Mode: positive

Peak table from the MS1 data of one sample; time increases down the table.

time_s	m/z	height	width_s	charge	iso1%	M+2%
903	114.016	3.1e1	5	-	-	-
903	245.880	2.7e1	6	-	-	-
903	644.254	2.6e1	5	-	-	-
903	113.518	2.3e1	3	-	-	-
903	167.983	1.9e1	4	-	-	-
904	578.564	7.8e1	10	-	-	-
904	508.478	7.3e1	14	-	-	-
904	506.465	6.0e1	13	-	-	-
904	632.605	5.2e1	3	-	-	-
904	564.543	7.3e1	4	-	-	-
904	554.427	3.1e1	5	-	-	-
904	829.467	2.1e1	4	-	-	-
904	488.420	1.6e1	4	-	-	-
904	301.138	1.2e1	9	-	-	-
905	101.508	4.9e1	11	-	-	-
906	526.523	6.9e1	10	-	-	-
906	650.642	4.5e1	10	-	-	-
906	677.656	3.2e1	6	-	-	-
906	547.499	3.0e1	9	-	-	-
906	700.676	2.7e1	4	-	-	-
906	659.597	1.9e1	5	-	-	-
906	144.985	7.8e1	11	-	-	-
906	498.513	4.3e1	5	-	-	-
906	457.326	2.9e1	4	-	-	-
906	258.897	1.8e1	4	-	-	-
906	207.023	1.7e1	5	-	-	-
907	183.968	3.3e1	10	-	-	-
907	178.989	2.9e1	14	-	-	-
907	286.902	1.8e1	3	-	-	-
907	186.981	8.9e1	9	-	-	-
907	308.294	6.8e1	3	-	-	-
907	102.507	1.9e1	8	-	-	-
908	522.494	8.1e1	12	-	-	-
908	636.635	6.4e1	6	-	-	-
908	678.671	3.5e1	7	-	-	-
908	575.535	3.0e1	4	-	-	-
908	621.598	2.7e1	5	-	-	-
908	573.513	2.6e1	5	-	-	-
908	101.068	5.1e1	4	-	-	-
908	976.567	3.0e1	4	-	-	-
908	609.615	2.8e1	7	-	-	-
909	546.496	7.1e1	4	-	-	-
909	615.555	2.2e1	6	-	-	-
909	704.741	1.8e1	5	-	-	-
909	165.990	6.5e1	4	-	-	-
909	138.980	5.5e1	10	-	-	-
910	606.598	7.4e1	3	-	-	-
910	618.599	6.7e1	3	-	-	-
910	142.990	6.4e1	8	-	-	-
910	582.598	5.3e1	8	-	-	-
910	702.659	2.3e1	3	-	-	-
910	564.552	9.0e1	6	-	-	-
910	115.967	7.7e1	33	-	-	-
910	634.614	6.7e1	3	-	-	-
910	646.623	5.3e1	7	-	-	-
910	602.542	5.0e1	4	-	-	-
910	633.422	2.4e1	4	-	-	-
910	618.413	2.0e1	4	-	-	-
911	538.530	9.8e1	8	-	-	-
911	609.622	4.1e1	4	-	-	-
911	642.555	3.7e1	3	-	-	-
911	584.509	3.4e1	4	-	-	-
911	678.462	2.5e1	3	-	-	-
911	691.693	1.5e1	6	-	-	-
911	243.888	7.5e1	13	-	-	-
911	520.486	7.0e1	6	-	-	-
911	600.400	4.7e1	5	-	-	-
911	591.568	4.1e1	5	-	-	-
911	651.680	2.4e1	6	-	-	-
912	604.590	6.1e1	6	-	-	-
912	829.509	5.4e1	3	-	-	-
912	539.196	2.3e1	7	-	-	-
912	565.541	5.2e1	6	-	-	-
912	537.502	4.6e1	5	-	-	-
912	621.614	3.5e1	5	-	-	-
912	615.371	1.3e1	4	-	-	-
913	560.513	7.3e1	4	-	-	-
913	496.473	6.5e1	7	-	-	-
913	632.599	5.8e1	5	-	-	-
913	575.524	3.9e1	5	-	-	-
913	497.488	3.3e1	4	-	-	-
913	509.485	3.3e1	4	-	-	-
913	657.605	3.2e1	4	-	-	-
913	559.383	2.9e1	4	-	-	-
913	617.616	2.1e1	5	-	-	-
914	548.512	9.4e1	11	-	-	-
914	512.522	6.5e1	7	-	-	-
914	484.492	5.0e1	5	-	-	-
914	630.595	4.5e1	7	1	54	-
914	640.642	4.2e1	3	-	-	-
914	830.519	3.3e1	4	-	-	-
914	594.577	7.3e1	4	-	-	-
914	492.446	4.2e1	5	-	-	-
914	637.647	3.9e1	4	-	-	-
914	734.739	1.6e1	6	-	-	-
915	144.983	7.3e1	4	-	-	-
915	117.963	3.4e1	9	-	-	-
915	101.003	2.9e1	3	-	-	-
915	286.899	2.4e1	4	-	-	-
915	549.517	6.1e1	6	-	-	-
915	138.975	4.5e1	6	-	-	-
916	578.563	1.0e2	7	-	-	-
916	618.584	7.7e1	4	-	-	-
916	568.570	6.8e1	6	-	-	-
916	471.321	4.1e1	5	-	-	-
916	541.543	3.8e1	4	-	-	-
916	647.617	3.5e1	3	-	-	-
916	472.480	1.7e1	5	-	-	-
916	524.519	9.4e1	14	-	-	-
916	574.529	7.7e1	7	-	-	-
916	525.513	5.0e1	8	-	-	-
917	582.585	8.0e1	6	-	-	-
917	284.915	4.3e1	13	-	-	-
917	245.876	3.3e1	4	-	-	-
917	513.524	2.6e1	10	-	-	-
917	186.982	9.8e1	21	-	-	-
917	508.481	8.5e1	10	-	-	-
917	532.480	5.9e1	5	-	-	-
917	506.458	5.6e1	18	-	-	-
917	567.545	5.2e1	5	-	-	-
917	480.452	4.9e1	3	-	-	-
917	559.467	3.0e1	4	-	-	-
918	578.551	1.0e2	3	-	-	-
918	590.557	9.0e1	9	-	-	-
918	606.587	7.9e1	4	-	-	-
918	100.011	7.8e1	38	-	-	-
918	650.647	6.8e1	7	-	-	-
918	610.623	6.0e1	6	-	-	-
918	645.620	3.4e1	6	-	-	-
918	542.538	3.0e1	4	-	-	-
918	674.645	5.8e1	5	-	-	-
918	554.414	2.4e1	4	-	-	-
919	559.126	1.1e2	3	-	-	-
919	592.565	9.7e1	8	-	-	-
919	594.594	9.0e1	4	-	-	-
919	345.236	8.6e1	4	-	-	-
919	560.518	8.2e1	10	-	-	-
919	525.523	5.3e1	7	-	-	-
919	704.684	3.3e1	4	-	-	-
919	548.505	1.1e2	4	-	-	-
919	562.528	1.1e2	3	-	-	-
919	616.568	6.6e1	4	-	-	-
919	589.550	3.9e1	7	-	-	-
919	494.799	2.2e1	8	-	-	-
919	717.708	1.9e1	6	-	-	-
919	125.966	1.3e1	5	-	-	-
920	546.495	6.4e1	8	-	-	-
920	600.553	6.0e1	4	-	-	-
920	668.635	3.1e1	3	-	-	-
920	576.547	1.1e2	13	-	-	-
920	600.401	8.1e1	3	-	-	-
920	646.623	5.4e1	3	-	-	-
920	614.560	5.4e1	3	-	-	-
920	138.978	4.3e1	2	-	-	-
920	124.974	1.5e1	6	-	-	-
921	540.540	9.6e1	3	-	-	-
921	620.604	8.5e1	2	-	-	-
921	427.304	5.8e1	5	-	-	-
921	470.475	3.5e1	7	-	-	-
921	495.457	2.7e1	4	-	-	-
921	500.510	2.6e1	6	-	-	-
921	526.525	1.0e2	5	-	-	-
921	142.989	5.8e1	6	-	-	-
921	101.008	5.3e1	17	-	-	-
921	617.415	4.8e1	4	-	-	-
921	688.667	4.4e1	7	-	-	-
921	663.675	3.5e1	3	-	-	-
921	507.459	2.7e1	3	-	-	-
921	585.587	2.5e1	2	-	-	-
921	136.026	2.1e1	3	-	-	-
922	510.493	9.8e1	21	-	-	-
922	662.648	7.1e1	4	-	-	-
922	553.554	7.0e1	5	-	-	-
922	625.636	3.2e1	4	-	-	-
922	146.994	1.9e1	5	-	-	-
922	592.580	1.1e2	8	-	-	-
922	524.511	1.0e2	16	-	-	-
922	145.960	6.8e1	9	-	-	-
922	165.998	6.0e1	8	-	-	-
922	147.948	2.3e1	3	-	-	-
922	726.704	1.9e1	2	-	-	-
923	524.520	1.1e2	4	-	-	-
923	664.652	6.8e1	4	-	-	-
923	101.505	4.7e1	3	-	-	-
923	702.668	3.4e1	5	-	-	-
923	224.990	2.6e1	4	-	-	-
924	334.311	9.3e1	7	-	-	-
924	602.552	7.8e1	5	-	-	-
924	630.593	6.4e1	6	-	-	-
924	672.640	4.5e1	8	-	-	-
924	183.970	3.5e1	4	-	-	-
924	613.609	2.9e1	7	-	-	-
924	505.442	2.2e1	6	-	-	-
924	494.462	6.5e1	4	-	-	-
924	537.514	5.6e1	4	-	-	-
924	492.456	4.6e1	9	-	-	-
924	507.468	2.7e1	4	-	-	-
924	533.485	2.6e1	6	-	-	-
924	125.977	2.2e1	7	-	-	-
925	648.630	7.7e1	4	-	-	-
